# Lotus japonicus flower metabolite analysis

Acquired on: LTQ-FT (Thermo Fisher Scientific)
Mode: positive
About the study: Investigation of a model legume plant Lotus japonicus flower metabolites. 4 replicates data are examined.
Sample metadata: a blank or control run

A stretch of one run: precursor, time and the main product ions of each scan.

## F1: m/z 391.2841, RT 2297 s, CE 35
149.023, 999; 150.100, 41; 166.932, 266; 278.940, 266; 279.992, 32; 345.133, 26; 349.989, 66; 350.978, 20; 373.144, 84

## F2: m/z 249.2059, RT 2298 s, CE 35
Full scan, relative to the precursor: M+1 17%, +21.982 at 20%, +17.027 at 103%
100.945, 64; 114.947, 336; 116.060, 23; 116.985, 106; 173.044, 999; 174.146, 114; 175.034, 83; 191.076, 20; 230.931, 46

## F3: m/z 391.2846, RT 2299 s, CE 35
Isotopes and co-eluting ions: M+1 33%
149.023, 999; 150.059, 61; 166.925, 226; 260.008, 40; 260.735, 84; 278.931, 271; 345.111, 23; 349.032, 31; 349.829, 62; 350.724, 26; 373.333, 65; 374.391, 22

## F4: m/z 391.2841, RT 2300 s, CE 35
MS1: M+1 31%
148.948, 999; 150.061, 50; 166.954, 234; 260.089, 39; 260.724, 76; 278.952, 324; 280.091, 24; 345.106, 20; 349.802, 50; 351.067, 38; 372.308, 49; 373.133, 65; 374.113, 21

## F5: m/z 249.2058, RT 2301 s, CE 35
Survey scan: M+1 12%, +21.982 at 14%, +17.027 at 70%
100.986, 51; 114.950, 316; 116.129, 40; 117.096, 133; 173.010, 999; 174.022, 112; 175.029, 61; 230.980, 45

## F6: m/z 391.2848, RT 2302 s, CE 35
148.968, 999; 149.990, 42; 166.952, 228; 259.881, 21; 278.948, 290; 280.021, 34; 345.036, 28; 349.012, 28; 349.927, 92; 350.915, 30; 372.002, 37; 373.262, 87

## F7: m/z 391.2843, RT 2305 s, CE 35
149.018, 999; 150.080, 83; 166.955, 202; 278.895, 275; 279.898, 25; 348.857, 29; 349.869, 86; 350.952, 40; 372.231, 53; 373.118, 67

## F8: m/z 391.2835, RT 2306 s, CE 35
148.964, 999; 149.981, 68; 166.983, 232; 259.841, 40; 278.931, 275; 279.963, 26; 348.968, 33; 349.934, 70; 350.847, 21; 372.405, 42; 373.215, 116; 374.332, 25

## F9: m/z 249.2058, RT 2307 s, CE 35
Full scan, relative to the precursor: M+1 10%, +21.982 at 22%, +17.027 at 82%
101.025, 64; 114.983, 341; 115.997, 27; 117.023, 142; 132.973, 23; 173.028, 999; 174.041, 97; 175.015, 69; 231.045, 50

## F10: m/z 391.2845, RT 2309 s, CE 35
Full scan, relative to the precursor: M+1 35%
149.006, 999; 150.109, 56; 167.010, 257; 260.129, 70; 260.845, 104; 278.894, 313; 280.076, 40; 348.939, 26; 349.887, 77; 372.167, 41; 373.167, 72

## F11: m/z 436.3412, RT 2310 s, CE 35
149.138, 27; 243.238, 25; 303.119, 23; 388.932, 22; 390.907, 999; 391.985, 90; 394.934, 30; 417.093, 32

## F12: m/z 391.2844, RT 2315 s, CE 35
148.962, 999; 150.071, 60; 167.008, 221; 260.224, 94; 260.902, 56; 278.919, 320; 279.934, 28; 344.956, 32; 349.749, 64; 373.299, 47; 374.255, 22

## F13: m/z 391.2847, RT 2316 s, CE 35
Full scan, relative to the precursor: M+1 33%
148.976, 999; 149.941, 63; 166.932, 239; 260.047, 25; 278.895, 344; 280.006, 28; 345.144, 25; 349.917, 93; 350.786, 30; 372.195, 39; 373.202, 121; 374.123, 31

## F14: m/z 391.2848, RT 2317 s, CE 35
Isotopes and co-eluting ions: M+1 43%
148.957, 999; 150.136, 80; 166.949, 259; 168.217, 23; 260.014, 38; 260.786, 75; 278.943, 339; 280.001, 37; 348.901, 25; 349.915, 57; 350.847, 31; 372.015, 57; 373.277, 82

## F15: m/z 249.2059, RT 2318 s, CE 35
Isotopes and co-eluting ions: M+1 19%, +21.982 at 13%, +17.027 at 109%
101.014, 63; 114.947, 339; 116.101, 29; 117.007, 114; 172.987, 999; 174.044, 119; 175.016, 77; 230.975, 59

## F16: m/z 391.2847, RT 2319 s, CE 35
149.034, 999; 150.039, 58; 166.981, 270; 243.111, 21; 259.841, 27; 278.897, 301; 280.044, 24; 345.112, 23; 349.056, 53; 349.778, 87; 372.214, 46; 373.198, 79; 374.151, 26

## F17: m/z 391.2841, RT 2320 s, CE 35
149.122, 999; 150.121, 61; 166.974, 249; 278.915, 346; 279.952, 37; 345.056, 29; 349.166, 23; 349.909, 59; 350.888, 38; 372.104, 41; 373.131, 84

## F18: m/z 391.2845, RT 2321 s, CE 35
148.998, 999; 150.110, 67; 166.985, 241; 278.903, 313; 280.024, 31; 344.985, 40; 349.286, 45; 349.966, 58; 350.912, 27; 372.224, 39; 373.141, 75

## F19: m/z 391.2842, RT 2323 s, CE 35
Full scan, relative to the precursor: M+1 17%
149.004, 999; 150.037, 92; 166.940, 260; 278.883, 291; 279.985, 24; 349.049, 32; 349.903, 58; 350.970, 39; 372.112, 32; 373.290, 92; 374.260, 28

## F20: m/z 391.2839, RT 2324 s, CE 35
148.938, 999; 149.966, 64; 167.071, 257; 278.949, 283; 280.025, 27; 349.172, 29; 349.869, 60; 350.828, 39; 372.294, 38; 373.224, 74

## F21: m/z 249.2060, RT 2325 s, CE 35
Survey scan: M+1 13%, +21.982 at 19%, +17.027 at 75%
100.987, 63; 114.987, 340; 116.141, 24; 117.096, 142; 172.973, 999; 173.954, 113; 174.956, 72; 230.918, 50

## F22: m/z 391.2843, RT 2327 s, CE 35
149.014, 999; 150.094, 60; 166.885, 274; 278.914, 335; 279.992, 44; 345.015, 28; 349.253, 40; 349.955, 88; 351.007, 35; 372.041, 34; 373.123, 90; 374.145, 22

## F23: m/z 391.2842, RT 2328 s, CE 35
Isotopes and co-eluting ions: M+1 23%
149.031, 999; 150.195, 60; 166.905, 232; 278.891, 284; 349.077, 21; 349.903, 62; 350.960, 27; 372.304, 36; 373.247, 50

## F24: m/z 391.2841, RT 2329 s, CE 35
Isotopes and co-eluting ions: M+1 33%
149.002, 999; 150.170, 55; 166.906, 250; 260.235, 55; 260.927, 50; 278.888, 329; 279.883, 26; 345.098, 21; 348.690, 35; 349.768, 81; 350.875, 31; 372.208, 23; 373.192, 77

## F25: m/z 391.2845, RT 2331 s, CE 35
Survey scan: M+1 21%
149.009, 999; 150.056, 51; 166.932, 214; 243.128, 24; 278.910, 281; 279.838, 22; 327.095, 20; 345.141, 23; 346.971, 20; 348.671, 20; 349.840, 94; 350.897, 23; 367.427, 26; 372.143, 27; 373.068, 65

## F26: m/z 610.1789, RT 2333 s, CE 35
221.147, 74; 266.964, 259; 268.127, 47; 281.175, 104; 284.918, 89; 338.929, 25; 355.035, 999; 356.000, 231; 371.004, 37; 488.999, 21; 562.976, 34; 576.837, 38; 590.380, 24; 591.234, 69; 592.291, 45

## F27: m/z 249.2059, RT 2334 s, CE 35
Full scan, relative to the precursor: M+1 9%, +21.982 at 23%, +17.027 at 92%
100.984, 58; 114.959, 315; 116.075, 27; 116.998, 132; 172.981, 999; 174.030, 104; 174.949, 67; 231.008, 47

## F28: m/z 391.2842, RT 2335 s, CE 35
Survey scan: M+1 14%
148.940, 999; 149.962, 55; 166.921, 217; 259.926, 25; 260.768, 80; 278.924, 310; 279.940, 49; 345.193, 53; 349.024, 22; 349.840, 63; 350.907, 28; 372.240, 39; 373.290, 60

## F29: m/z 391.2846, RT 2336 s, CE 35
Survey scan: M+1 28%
148.970, 999; 150.130, 52; 166.940, 261; 259.771, 24; 278.931, 306; 279.993, 32; 344.900, 23; 348.881, 22; 349.858, 98; 350.894, 29; 372.247, 43; 373.239, 68; 374.138, 21

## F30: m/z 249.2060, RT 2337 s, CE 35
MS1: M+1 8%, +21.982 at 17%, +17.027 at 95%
101.072, 54; 114.994, 390; 116.047, 26; 117.017, 131; 172.957, 999; 173.997, 116; 174.987, 71; 230.978, 46

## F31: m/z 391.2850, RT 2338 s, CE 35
148.990, 999; 150.068, 59; 166.937, 266; 278.901, 333; 279.910, 26; 344.763, 21; 349.014, 33; 349.893, 82; 350.992, 48; 372.229, 22; 373.237, 80; 374.187, 23

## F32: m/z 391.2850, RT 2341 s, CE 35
149.035, 999; 150.169, 64; 166.938, 235; 259.901, 41; 278.885, 329; 279.948, 44; 344.903, 26; 348.927, 31; 349.872, 95; 372.146, 46; 373.190, 114; 374.230, 27

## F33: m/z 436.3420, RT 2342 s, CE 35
149.106, 23; 279.059, 21; 303.166, 57; 390.914, 999; 391.971, 119; 394.807, 32

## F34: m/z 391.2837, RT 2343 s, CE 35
148.985, 999; 150.099, 67; 166.990, 273; 260.741, 101; 278.876, 311; 345.038, 26; 348.822, 38; 349.840, 117; 351.027, 49; 372.129, 48; 373.198, 69; 374.158, 22

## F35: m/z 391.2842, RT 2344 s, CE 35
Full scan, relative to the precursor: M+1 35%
149.033, 999; 150.071, 48; 166.940, 235; 278.837, 306; 279.982, 21; 349.062, 44; 349.879, 103; 350.862, 40; 366.982, 28; 372.277, 35; 373.256, 108

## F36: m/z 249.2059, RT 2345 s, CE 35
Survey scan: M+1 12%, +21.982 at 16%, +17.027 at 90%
101.002, 52; 114.936, 348; 116.985, 120; 172.954, 999; 174.048, 123; 175.068, 67; 230.874, 53

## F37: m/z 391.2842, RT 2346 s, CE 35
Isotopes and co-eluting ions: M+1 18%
148.968, 999; 149.963, 62; 166.967, 274; 278.930, 275; 279.867, 37; 349.152, 39; 349.926, 77; 350.996, 30; 372.062, 43; 373.214, 94

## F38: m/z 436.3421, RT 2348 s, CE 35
303.201, 71; 390.930, 999; 392.108, 88; 395.021, 26; 417.210, 36

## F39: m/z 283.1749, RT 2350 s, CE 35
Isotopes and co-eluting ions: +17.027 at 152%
89.036, 48; 133.048, 81; 177.005, 68; 195.122, 22; 239.089, 999

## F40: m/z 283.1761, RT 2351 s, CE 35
133.083, 81; 176.993, 56; 239.092, 999

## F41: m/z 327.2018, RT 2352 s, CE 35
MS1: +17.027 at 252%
133.066, 89; 176.995, 47; 221.008, 23; 283.171, 999

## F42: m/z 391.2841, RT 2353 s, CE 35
148.959, 999; 150.072, 43; 167.088, 261; 243.207, 21; 259.758, 22; 278.932, 347; 280.034, 22; 349.135, 44; 350.010, 86; 351.012, 36; 372.214, 50; 373.170, 93

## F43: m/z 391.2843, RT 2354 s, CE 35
149.015, 999; 150.059, 49; 166.940, 227; 278.241, 26; 278.946, 327; 279.931, 22; 348.947, 35; 349.893, 66; 350.818, 25; 372.046, 39; 373.139, 88

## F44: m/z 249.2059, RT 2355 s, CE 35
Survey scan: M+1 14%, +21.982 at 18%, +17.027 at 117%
100.950, 61; 114.913, 371; 115.977, 29; 116.977, 136; 172.971, 999; 174.031, 120; 174.967, 76; 231.043, 42

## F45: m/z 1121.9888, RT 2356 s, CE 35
666.129, 69; 678.251, 98; 757.952, 30; 766.224, 32; 767.063, 72; 777.946, 210; 778.953, 43; 789.969, 34; 857.364, 28; 858.056, 36; 877.899, 259; 879.069, 92; 890.030, 370; 891.097, 52; 986.112, 22; 990.003, 999; 991.053, 152; 991.854, 24

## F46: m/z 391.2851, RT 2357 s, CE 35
149.053, 999; 150.079, 47; 166.937, 218; 278.888, 344; 280.013, 35; 349.660, 98; 350.691, 28; 372.144, 25; 373.167, 92

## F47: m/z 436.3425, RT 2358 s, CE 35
303.206, 81; 390.880, 999; 391.862, 98; 417.235, 28

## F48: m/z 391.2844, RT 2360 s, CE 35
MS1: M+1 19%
148.982, 999; 150.077, 46; 166.919, 254; 243.252, 20; 278.899, 274; 280.001, 23; 345.030, 25; 349.016, 25; 349.865, 77; 350.872, 30; 372.001, 32; 373.241, 71

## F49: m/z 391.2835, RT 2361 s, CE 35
149.017, 999; 150.093, 80; 167.003, 247; 278.892, 352; 280.046, 42; 344.974, 29; 348.825, 32; 349.905, 88; 350.799, 38; 372.216, 37; 373.132, 95

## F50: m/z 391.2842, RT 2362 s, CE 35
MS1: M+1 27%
148.972, 999; 150.111, 72; 167.014, 221; 260.072, 48; 278.941, 288; 280.028, 40; 348.848, 26; 349.915, 76; 351.024, 21; 372.273, 24; 373.189, 119

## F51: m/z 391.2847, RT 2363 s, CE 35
149.004, 999; 150.114, 52; 166.980, 213; 278.891, 320; 280.047, 21; 309.285, 21; 348.780, 43; 349.813, 103; 350.796, 39; 366.956, 21; 372.175, 28; 373.099, 64

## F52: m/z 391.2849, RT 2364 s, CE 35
149.005, 999; 150.109, 53; 166.975, 239; 259.801, 20; 278.918, 310; 279.989, 32; 349.020, 44; 349.832, 116; 350.984, 39; 372.149, 38; 373.128, 71

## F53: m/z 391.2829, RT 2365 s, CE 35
148.987, 999; 149.972, 53; 167.001, 202; 167.955, 26; 278.869, 266; 279.878, 30; 345.098, 23; 348.986, 29; 349.903, 76; 350.875, 24; 372.420, 59; 373.320, 77

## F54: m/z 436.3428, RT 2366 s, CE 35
303.124, 234; 304.084, 45; 389.291, 20; 390.940, 999; 392.000, 110; 394.869, 21; 417.023, 26

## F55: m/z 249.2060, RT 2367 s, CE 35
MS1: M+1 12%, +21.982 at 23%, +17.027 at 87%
100.995, 67; 114.977, 344; 116.053, 22; 117.102, 129; 172.995, 999; 174.031, 126; 175.014, 70; 230.955, 53

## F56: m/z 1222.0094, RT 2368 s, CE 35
455.198, 24; 534.203, 20; 654.026, 23; 756.084, 49; 765.981, 73; 778.067, 119; 857.957, 40; 858.986, 27; 866.934, 30; 877.980, 261; 878.970, 79; 889.988, 181; 977.908, 223; 979.143, 97; 989.961, 554; 991.058, 102; 1089.999, 999; 1091.119, 241; 1092.123, 50

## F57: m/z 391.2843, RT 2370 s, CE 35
149.009, 999; 150.148, 57; 166.940, 216; 260.114, 49; 260.734, 64; 278.904, 363; 279.886, 20; 349.119, 52; 349.840, 70; 350.950, 34; 372.043, 52; 373.224, 109; 374.228, 30

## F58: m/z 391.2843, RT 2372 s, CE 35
148.947, 999; 149.987, 76; 166.915, 288; 168.004, 24; 278.918, 296; 279.985, 21; 349.914, 75; 350.923, 49; 372.421, 23; 373.247, 63

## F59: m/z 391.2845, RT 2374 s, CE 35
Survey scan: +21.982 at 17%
149.038, 999; 150.090, 69; 167.032, 262; 243.162, 22; 260.148, 48; 260.801, 87; 278.900, 258; 280.027, 29; 344.954, 41; 349.158, 28; 349.910, 72; 350.953, 43; 372.085, 35; 373.122, 122; 374.222, 34

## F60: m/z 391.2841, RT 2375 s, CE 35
148.993, 999; 150.103, 60; 166.921, 237; 167.964, 25; 243.118, 20; 278.917, 297; 280.015, 26; 349.123, 46; 350.004, 69; 372.173, 34; 373.171, 83

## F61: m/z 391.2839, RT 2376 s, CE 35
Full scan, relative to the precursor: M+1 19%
148.992, 999; 150.013, 53; 166.943, 208; 278.958, 292; 280.097, 29; 349.209, 62; 349.913, 58; 350.934, 28; 371.685, 24; 372.431, 22; 373.210, 76

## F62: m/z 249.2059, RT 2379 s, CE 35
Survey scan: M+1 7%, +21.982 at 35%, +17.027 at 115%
100.993, 60; 114.968, 304; 116.030, 29; 117.099, 137; 173.060, 999; 174.009, 116; 175.028, 72; 231.043, 50

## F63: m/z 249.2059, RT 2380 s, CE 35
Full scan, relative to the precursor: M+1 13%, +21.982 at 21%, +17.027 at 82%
100.940, 67; 114.943, 351; 116.129, 27; 116.975, 121; 172.990, 999; 174.029, 116; 174.989, 70; 230.963, 46
